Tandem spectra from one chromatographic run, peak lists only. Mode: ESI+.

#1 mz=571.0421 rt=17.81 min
215.1916(12%), 345.3623(8%), 363.2455(79%), 423.3564(6%), 493.3820(16%), 553.2568(100%)

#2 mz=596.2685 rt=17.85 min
215.1236(7%), 379.1685(8%), 397.2421(12%), 457.2002(41%), 519.2238(100%)

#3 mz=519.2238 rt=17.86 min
157.0415(42%), 173.0555(12%), 175.0343(15%), 187.1056(15%), 197.0949(13%), 215.0671(100%), 217.0817(6%), 233.1862(17%), 275.2282(6%), 279.0790(28%), 319.2070(10%), 337.2435(42%), 355.1712(15%), 397.1891(28%), 401.3329(6%), 459.2578(6%)

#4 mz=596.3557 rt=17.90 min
175.0104(4%), 215.0616(16%), 217.0728(5%), 233.1107(4%), 257.1693(4%), 275.2177(5%), 335.0917(17%), 337.1891(4%), 355.2659(8%), 379.1233(6%), 397.2975(21%), 398.8495(6%), 457.1699(100%), 519.2591(80%), 579.2199(5%)

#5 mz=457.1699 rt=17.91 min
156.9898(8%), 171.0786(25%), 175.0911(9%), 197.1648(7%), 215.1425(51%), 217.0392(4%), 233.2035(31%), 235.1218(11%), 257.1519(9%), 275.2265(28%), 293.0933(20%), 335.1512(39%), 337.2151(7%), 355.1544(28%), 397.2097(100%), 439.2183(6%)

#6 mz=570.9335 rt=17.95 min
175.0804(29%), 227.2594(39%), 233.1476(10%), 293.0829(14%), 327.3550(25%), 367.2421(11%), 371.3169(45%), 384.6884(15%), 385.2932(48%), 386.3215(24%), 423.4277(45%), 477.4771(8%), 511.8034(8%), 529.6107(8%), 535.2658(10%), 539.3976(27%), 553.4211(100%), 554.5573(18%)

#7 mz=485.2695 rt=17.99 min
157.0648(9%), 173.0969(6%), 175.0973(9%), 197.0871(13%), 215.0872(100%), 233.1682(10%), 257.2634(9%), 279.1359(18%), 295.2172(16%), 303.2667(6%), 321.1372(32%), 337.1671(52%), 355.1179(14%), 363.3064(5%), 397.2198(59%), 425.2584(21%)

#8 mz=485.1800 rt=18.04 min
157.0196(9%), 173.1084(7%), 175.0399(9%), 187.0561(4%), 197.0859(17%), 215.0712(100%), 233.1819(12%), 257.2095(11%), 279.1061(14%), 295.1025(16%), 321.1288(28%), 337.1632(54%), 355.2007(13%), 363.2924(5%), 397.2316(44%), 425.2592(18%), 443.0369(4%)

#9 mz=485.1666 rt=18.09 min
157.0676(8%), 173.0468(6%), 175.0766(9%), 187.1498(4%), 197.1093(15%), 215.1022(100%), 233.1187(13%), 245.0719(5%), 257.2701(9%), 279.1929(13%), 295.1976(15%), 303.1353(4%), 321.1780(30%), 337.2416(57%), 355.2359(13%), 397.2542(42%), 425.2685(17%), 443.0103(5%)

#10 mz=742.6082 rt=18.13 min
449.4124(22%), 461.5051(9%), 639.6109(16%), 657.4807(100%), 675.4811(100%), 689.5443(5%)

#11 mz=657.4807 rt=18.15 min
265.1297(5%), 331.1668(5%), 387.3895(5%), 389.3567(5%), 405.3992(5%), 429.4432(5%), 449.4641(11%), 451.4843(5%), 469.4429(6%), 479.4425(7%), 487.4631(8%), 497.4468(14%), 515.4266(8%), 595.7274(5%), 603.5635(8%), 613.5228(5%), 621.5684(41%), 639.6412(100%)

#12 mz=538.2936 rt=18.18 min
199.1573(8%), 217.0865(14%), 277.1459(5%), 339.2754(95%), 381.1596(20%), 399.1558(19%), 461.2429(100%)

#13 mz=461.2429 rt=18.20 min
157.0770(4%), 160.9714(5%), 175.0229(4%), 189.0237(5%), 199.1008(44%), 217.1698(100%), 321.1960(11%), 339.2229(28%)

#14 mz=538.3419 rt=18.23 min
199.0802(8%), 217.1432(11%), 339.1927(100%), 381.2120(22%), 399.1768(8%), 417.3331(5%), 461.1924(100%)

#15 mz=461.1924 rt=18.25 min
157.0002(6%), 159.0670(6%), 175.0976(6%), 199.1120(50%), 217.1743(100%), 321.2486(9%), 339.2518(31%)

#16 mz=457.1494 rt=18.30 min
157.0628(12%), 173.0716(6%), 175.0582(8%), 189.0361(4%), 197.1440(12%), 215.1727(100%), 217.0835(5%), 233.1362(17%), 257.1320(12%), 275.0502(6%), 279.1760(15%), 293.1907(30%), 295.2239(16%), 319.2345(4%), 337.1614(57%), 355.2130(5%), 397.1165(53%)

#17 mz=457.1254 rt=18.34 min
157.0652(12%), 175.0838(5%), 197.1262(14%), 215.1065(100%), 217.1478(6%), 233.1155(16%), 257.1879(14%), 279.1850(12%), 293.2092(28%), 295.1305(18%), 337.1562(53%), 355.2298(6%), 397.1640(57%)

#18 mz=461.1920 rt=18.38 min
158.9748(28%), 166.9807(8%), 175.0001(9%), 199.1458(10%), 217.1765(88%), 235.1909(15%), 281.1430(8%), 321.2519(9%), 339.1844(100%)

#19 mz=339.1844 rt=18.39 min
104.8693(5%), 159.0716(14%), 175.1443(8%), 189.1798(9%), 199.1250(13%), 217.1014(100%), 321.2258(19%)

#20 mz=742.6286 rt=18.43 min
449.4305(17%), 461.3542(7%), 639.5622(13%), 657.5361(80%), 675.4913(100%)

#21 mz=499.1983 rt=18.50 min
157.0985(8%), 173.0036(7%), 175.0721(9%), 197.0510(13%), 215.1770(100%), 233.1638(15%), 257.1221(9%), 259.0750(5%), 279.1903(17%), 295.2140(15%), 317.2536(4%), 335.1719(27%), 337.2520(50%), 355.1667(16%), 377.3198(6%), 397.2044(49%), 439.2707(22%), 456.9303(7%)

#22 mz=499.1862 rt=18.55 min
156.8447(6%), 173.0694(7%), 175.0185(9%), 197.1009(12%), 215.1565(100%), 233.0910(14%), 257.2430(10%), 259.2050(7%), 279.2380(15%), 295.1970(13%), 317.2635(4%), 335.1887(24%), 337.1948(48%), 355.2566(13%), 377.1829(6%), 397.1389(42%), 439.2514(24%), 457.0401(7%)

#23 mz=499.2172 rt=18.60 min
157.0492(11%), 175.0944(11%), 189.1660(6%), 197.0733(14%), 215.1190(100%), 233.1643(15%), 257.1298(7%), 259.1532(6%), 279.1789(13%), 295.2156(17%), 317.3475(5%), 335.2668(27%), 337.2214(62%), 355.1729(20%), 377.1530(6%), 397.2203(48%), 439.1906(20%), 456.8379(8%)

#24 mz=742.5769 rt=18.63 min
449.3073(14%), 461.4445(5%), 639.5450(13%), 657.5087(74%), 675.5238(100%)

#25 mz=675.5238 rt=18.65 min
265.2582(4%), 405.3834(5%), 449.4247(11%), 461.4509(10%), 515.3506(7%), 603.6022(4%), 621.4834(13%), 639.5948(28%), 657.5274(100%)

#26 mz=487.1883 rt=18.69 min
159.0514(23%), 175.0245(7%), 189.1805(4%), 199.0679(12%), 217.1566(88%), 339.1982(21%), 347.1841(12%), 365.1658(100%), 469.1878(6%)

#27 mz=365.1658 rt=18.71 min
130.9296(32%), 159.0481(6%), 175.0885(4%), 199.1512(29%), 217.0962(100%), 347.2717(41%)

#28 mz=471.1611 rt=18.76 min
157.0719(9%), 173.0450(7%), 175.0353(7%), 189.1208(5%), 197.1626(10%), 215.1686(100%), 231.1017(5%), 233.1757(12%), 257.1658(9%), 279.2490(16%), 295.2002(15%), 307.1857(40%), 337.2543(61%), 349.1371(6%), 355.2018(9%), 397.1725(41%), 411.1323(15%)

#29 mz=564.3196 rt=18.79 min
199.1285(14%), 217.1025(20%), 259.1102(7%), 321.2306(32%), 339.1721(100%), 399.2386(47%), 487.3266(4%), 546.0381(6%), 546.8223(48%)

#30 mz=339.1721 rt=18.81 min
156.9787(75%), 159.0825(15%), 199.1083(82%), 217.1342(72%), 321.2578(100%)

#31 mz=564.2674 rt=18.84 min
199.0490(14%), 217.1688(21%), 259.1380(6%), 321.1919(35%), 339.1349(100%), 398.4743(7%), 399.0994(46%), 487.2693(6%), 546.0933(4%), 546.9107(42%)

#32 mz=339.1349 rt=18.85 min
157.0117(73%), 159.0803(14%), 173.0811(5%), 199.0572(69%), 217.1741(71%), 265.2454(7%), 321.1896(100%)

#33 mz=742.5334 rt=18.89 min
449.3452(10%), 639.5308(11%), 657.4999(67%), 675.4814(100%), 689.4438(4%)

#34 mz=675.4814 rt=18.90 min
265.1863(6%), 405.3785(5%), 449.3963(11%), 461.4053(7%), 515.4221(10%), 621.6113(12%), 639.5416(32%), 657.5157(100%)

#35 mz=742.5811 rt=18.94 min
449.3052(11%), 639.5815(9%), 657.6036(63%), 675.4832(100%)

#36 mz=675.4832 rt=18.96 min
405.3597(6%), 449.4211(11%), 461.3967(6%), 515.4518(8%), 621.5516(14%), 639.5848(28%), 657.5329(100%)

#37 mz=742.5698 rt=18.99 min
449.4046(11%), 639.5036(9%), 657.4954(59%), 675.5224(100%)

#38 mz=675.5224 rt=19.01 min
265.1520(5%), 405.3333(6%), 449.3267(16%), 461.5109(8%), 515.3975(7%), 621.6089(13%), 639.5569(30%), 657.5129(100%)

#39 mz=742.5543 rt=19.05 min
449.3208(11%), 639.5399(9%), 657.4990(66%), 675.4992(100%)

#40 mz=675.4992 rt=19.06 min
265.2235(5%), 449.3771(10%), 461.4264(8%), 515.4928(10%), 621.6366(16%), 639.5932(31%), 657.5414(100%)

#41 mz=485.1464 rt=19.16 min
157.0693(8%), 173.0492(7%), 175.0647(11%), 197.0919(14%), 215.1612(100%), 233.1084(14%), 245.1579(5%), 257.2122(10%), 279.1270(15%), 295.1509(16%), 303.2223(6%), 319.1556(5%), 321.1625(39%), 337.2054(61%), 355.1534(14%), 363.2502(6%), 397.1437(53%), 425.1501(19%)

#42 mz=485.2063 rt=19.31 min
157.0928(9%), 172.9750(7%), 174.9489(6%), 197.1528(15%), 215.0707(100%), 233.0890(13%), 245.1416(5%), 257.1900(12%), 279.1650(16%), 295.1894(16%), 303.1728(4%), 319.2373(4%), 321.2515(29%), 337.2512(55%), 355.2314(12%), 363.2909(6%), 397.2479(37%), 425.2102(23%)

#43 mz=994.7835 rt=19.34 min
331.2441(4%), 387.4312(4%), 389.3631(4%), 425.4594(4%), 429.4375(5%), 431.4408(7%), 443.4896(6%), 449.4133(49%), 515.4261(7%), 531.4379(6%), 603.6300(7%), 621.5911(44%), 639.5463(86%), 657.5132(100%), 713.5986(44%), 909.7020(71%), 927.7263(87%), 945.7095(8%)

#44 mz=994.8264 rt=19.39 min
425.4929(5%), 431.3951(6%), 443.4623(7%), 449.3206(50%), 513.5018(4%), 515.3977(9%), 531.3542(5%), 595.5498(4%), 621.6255(42%), 639.5923(82%), 657.6150(100%), 713.6259(46%), 909.7025(65%), 927.6499(90%), 945.7404(11%)

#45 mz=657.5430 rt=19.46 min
425.4797(9%), 429.2526(4%), 443.4601(4%), 445.4620(5%), 449.4529(10%), 531.4489(5%), 595.6061(8%), 613.6535(6%), 621.5828(15%), 639.6196(100%)

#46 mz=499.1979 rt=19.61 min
157.0138(9%), 173.0075(6%), 175.1115(9%), 187.1561(5%), 197.0650(15%), 215.1479(100%), 233.0707(12%), 257.1316(9%), 259.2014(5%), 279.2357(16%), 295.1874(16%), 335.1649(27%), 337.2037(60%), 355.2584(14%), 377.1936(6%), 397.1740(51%), 439.2815(26%), 457.0493(8%)

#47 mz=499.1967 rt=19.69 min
156.9966(8%), 173.0206(8%), 175.0848(10%), 197.1221(16%), 215.0888(100%), 233.1133(13%), 257.2113(10%), 259.1758(6%), 279.1369(16%), 295.1834(19%), 319.2051(5%), 335.2061(29%), 337.1537(54%), 355.2165(17%), 377.2501(7%), 397.1767(47%), 439.2552(24%), 457.0193(8%)

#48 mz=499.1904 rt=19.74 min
157.1029(7%), 173.0740(5%), 175.0317(8%), 197.1793(11%), 215.1245(100%), 233.1370(13%), 257.2182(10%), 259.2571(5%), 279.1914(12%), 295.2023(14%), 335.2244(28%), 337.1512(49%), 355.2531(12%), 377.1573(5%), 397.2552(45%), 439.2667(20%), 456.9316(9%)

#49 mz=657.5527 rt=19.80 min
273.2074(4%), 329.3075(6%), 387.4677(9%), 425.5222(15%), 443.5064(8%), 447.2258(6%), 449.4810(10%), 469.4231(6%), 513.4366(13%), 595.6241(5%), 603.6522(13%), 621.5145(18%), 639.5640(100%)

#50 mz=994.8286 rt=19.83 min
425.3660(5%), 429.3821(8%), 431.2736(7%), 443.3652(8%), 449.3745(52%), 513.4042(8%), 515.4045(8%), 531.3466(7%), 595.6117(7%), 603.5992(5%), 621.6601(47%), 639.5112(88%), 657.6207(100%), 713.6410(51%), 731.7007(5%), 909.7512(74%), 927.7108(89%), 945.6525(10%)

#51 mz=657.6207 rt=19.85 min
269.2230(4%), 289.3285(5%), 291.2539(8%), 325.0276(4%), 331.3783(9%), 405.3404(5%), 425.5237(4%), 429.3863(6%), 443.4969(7%), 449.4308(10%), 513.5486(7%), 561.5829(5%), 577.6585(4%), 595.5091(11%), 603.5486(5%), 613.5322(6%), 621.6540(20%), 639.5432(100%)

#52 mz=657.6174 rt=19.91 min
413.4899(7%), 425.4959(7%), 439.7361(5%), 443.3251(14%), 449.5059(11%), 469.4974(11%), 513.6005(8%), 547.4108(4%), 595.5147(5%), 603.7402(4%), 613.6058(11%), 621.5189(17%), 639.5307(100%)

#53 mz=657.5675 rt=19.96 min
301.2762(5%), 331.3768(5%), 429.4932(8%), 443.4324(5%), 449.3701(11%), 493.5709(6%), 513.5070(8%), 577.9525(7%), 603.3383(6%), 621.6414(23%), 639.6454(100%)

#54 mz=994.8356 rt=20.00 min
425.4273(5%), 431.4188(5%), 443.3465(7%), 449.3404(52%), 497.3597(4%), 513.5183(4%), 515.4724(8%), 531.3606(4%), 595.6317(7%), 603.6231(8%), 621.6126(41%), 639.0396(6%), 639.6566(76%), 657.5570(100%), 713.6462(45%), 909.6853(67%), 927.7069(86%), 945.6300(9%)

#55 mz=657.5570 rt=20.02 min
249.3047(5%), 251.1617(5%), 389.2960(5%), 429.3423(7%), 433.4158(4%), 449.4647(5%), 469.4296(14%), 487.4601(8%), 531.4266(10%), 603.5871(9%), 613.6537(7%), 621.5828(14%), 639.6221(100%)

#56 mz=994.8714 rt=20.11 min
331.3450(6%), 413.3791(4%), 429.4307(9%), 431.3327(6%), 443.3934(5%), 449.3362(54%), 515.4559(9%), 531.3817(7%), 603.5606(6%), 621.6163(42%), 639.5539(80%), 657.5380(100%), 713.6266(47%), 909.2572(6%), 909.8640(67%), 927.1804(7%), 927.8011(80%), 945.7812(9%)

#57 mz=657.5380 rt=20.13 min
291.2244(6%), 329.3843(7%), 393.4462(6%), 425.4129(8%), 429.3340(7%), 449.3657(10%), 451.4069(5%), 515.6224(5%), 595.6164(8%), 603.8125(5%), 613.6461(5%), 621.4824(31%), 639.6077(100%)

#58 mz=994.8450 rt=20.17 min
331.3174(5%), 425.4513(6%), 431.3490(7%), 443.3804(5%), 449.4072(44%), 497.3904(5%), 515.3450(8%), 531.3726(6%), 595.5834(5%), 603.5968(7%), 621.5615(37%), 639.5858(88%), 657.5463(100%), 671.6843(5%), 713.5651(45%), 909.6830(65%), 927.7230(84%), 945.8107(8%)

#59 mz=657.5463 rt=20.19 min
235.2252(4%), 289.1618(5%), 389.3653(4%), 411.4860(6%), 443.5009(9%), 449.3165(7%), 451.3828(7%), 513.3843(6%), 577.6978(6%), 603.4493(7%), 621.5839(32%), 639.6780(100%)

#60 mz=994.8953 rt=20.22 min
425.4314(5%), 429.4596(5%), 431.4768(8%), 443.4283(9%), 449.3272(47%), 513.3104(5%), 515.3840(10%), 531.3717(10%), 595.5625(5%), 603.5382(7%), 621.5978(34%), 639.5308(85%), 657.5257(100%), 713.5935(41%), 891.7905(5%), 909.7543(63%), 927.7665(74%), 945.7578(8%)

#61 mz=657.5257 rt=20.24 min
305.1826(4%), 389.3685(5%), 425.5052(8%), 427.4921(4%), 429.4295(15%), 433.4869(8%), 443.3411(5%), 449.3669(5%), 471.5153(4%), 577.7336(4%), 595.5775(6%), 603.5456(9%), 613.7274(10%), 621.6174(16%), 639.6387(100%)

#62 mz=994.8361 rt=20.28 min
331.2725(5%), 429.3906(5%), 431.3421(8%), 443.3895(9%), 449.3639(51%), 451.5251(5%), 513.4078(7%), 515.2980(7%), 531.3630(7%), 603.5596(6%), 621.5403(44%), 639.5345(91%), 657.5374(100%), 671.6323(4%), 713.5631(46%), 909.7616(61%), 927.7030(98%), 945.7200(11%)

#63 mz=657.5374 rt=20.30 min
251.0130(8%), 291.1950(6%), 301.1248(7%), 375.2908(6%), 389.3818(8%), 413.2415(6%), 425.4624(16%), 429.4417(18%), 441.3264(8%), 443.5254(13%), 449.5358(41%), 477.5359(8%), 479.2154(7%), 547.4704(13%), 559.6417(8%), 613.7213(13%), 621.5600(36%), 639.5848(100%)

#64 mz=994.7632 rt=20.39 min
331.3333(5%), 389.3662(5%), 429.4037(7%), 431.4120(8%), 443.4434(7%), 449.3476(45%), 515.4075(6%), 531.4356(6%), 601.4878(4%), 603.5652(6%), 621.5939(34%), 639.6515(73%), 657.5184(100%), 671.5681(5%), 713.5944(47%), 909.7872(56%), 927.6652(81%), 945.6926(10%)

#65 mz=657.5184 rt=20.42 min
213.2564(6%), 322.9618(5%), 429.3753(4%), 443.3616(5%), 449.2159(7%), 511.5995(4%), 613.7004(13%), 621.5724(16%), 639.6493(100%)

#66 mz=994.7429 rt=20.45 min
331.2266(5%), 425.3764(5%), 429.3806(8%), 431.4092(7%), 443.4554(6%), 449.3425(53%), 513.3606(7%), 515.4579(9%), 531.4498(5%), 603.5193(8%), 621.6135(50%), 639.5441(93%), 657.6054(98%), 671.5302(7%), 713.5546(48%), 909.7560(65%), 927.6364(100%), 945.7784(6%)

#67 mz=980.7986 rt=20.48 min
429.3542(5%), 431.3935(6%), 443.3170(6%), 449.4030(44%), 497.4744(6%), 513.5834(5%), 515.5538(7%), 531.5220(8%), 595.6151(4%), 603.5577(7%), 621.6577(35%), 639.5158(82%), 657.5546(100%), 699.6687(44%), 895.7769(58%), 913.1801(4%), 913.7958(74%), 931.8295(13%)

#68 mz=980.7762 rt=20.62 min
389.3776(6%), 425.4048(5%), 429.3931(6%), 431.3015(8%), 443.4873(11%), 449.4059(47%), 513.4144(5%), 515.3547(6%), 587.4719(7%), 595.5767(7%), 603.5096(7%), 621.5558(49%), 639.4664(88%), 657.5302(99%), 699.5791(50%), 895.7291(69%), 913.6770(100%), 931.7563(10%)

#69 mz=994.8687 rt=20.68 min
413.4821(6%), 431.3770(5%), 443.5137(8%), 449.4222(53%), 515.5333(9%), 531.4872(7%), 577.6792(6%), 595.5917(4%), 603.6469(9%), 613.7214(4%), 621.4924(40%), 639.5498(69%), 657.5570(100%), 713.5426(58%), 909.7666(68%), 927.7704(99%), 945.7166(12%)

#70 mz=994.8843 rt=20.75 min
413.5056(4%), 429.3391(7%), 431.3517(7%), 443.3647(7%), 449.4141(37%), 515.3140(9%), 531.2633(8%), 595.4749(10%), 603.5691(6%), 621.5602(45%), 639.5847(82%), 657.6293(95%), 671.5756(4%), 713.5544(45%), 891.7668(5%), 909.7126(70%), 927.6847(100%), 945.7051(14%)

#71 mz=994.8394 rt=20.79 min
413.4327(5%), 431.4061(7%), 443.4739(5%), 449.4019(43%), 515.4415(9%), 531.5498(7%), 595.5955(7%), 601.3993(4%), 621.6206(40%), 639.4849(74%), 657.6445(100%), 713.6165(48%), 909.7046(73%), 927.7393(96%), 945.8372(10%)

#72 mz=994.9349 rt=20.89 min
429.5199(10%), 431.3754(7%), 443.6714(4%), 449.3740(53%), 515.4469(13%), 531.5830(7%), 595.5965(5%), 601.5690(6%), 603.5400(7%), 621.5657(35%), 639.5738(87%), 657.6121(100%), 671.6525(7%), 713.6490(48%), 891.6823(5%), 909.7863(68%), 927.7749(87%), 945.7365(8%)

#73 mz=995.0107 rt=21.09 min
429.3607(5%), 431.4277(9%), 443.4392(13%), 449.3956(50%), 497.5307(6%), 515.3340(9%), 531.3763(6%), 595.5540(10%), 603.5952(11%), 621.4982(52%), 639.5814(80%), 657.5525(90%), 671.5462(8%), 713.6169(55%), 909.7399(55%), 927.1182(10%), 927.7871(100%), 945.7974(12%)

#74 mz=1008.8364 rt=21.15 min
331.1880(10%), 393.3093(6%), 429.5207(10%), 443.3962(7%), 449.4639(35%), 495.2430(6%), 497.2925(9%), 515.3856(11%), 531.4023(7%), 615.5134(10%), 621.5581(32%), 639.6716(90%), 657.6225(100%), 727.6714(67%), 923.8138(76%), 941.1343(8%), 941.8478(81%), 959.8663(8%)

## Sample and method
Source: Celastrus orbiculatus
MS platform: Thermo LTQ
Study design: Fractions and isolated compounds from Celastrus orbiculatus were analysed by mass spectrometry, focusing on dihydroagarofuran sesquiterpenoids. No comparison between experimental groups is defined.
Dataset: 20200424 Celastrace orbiculatus CBNU
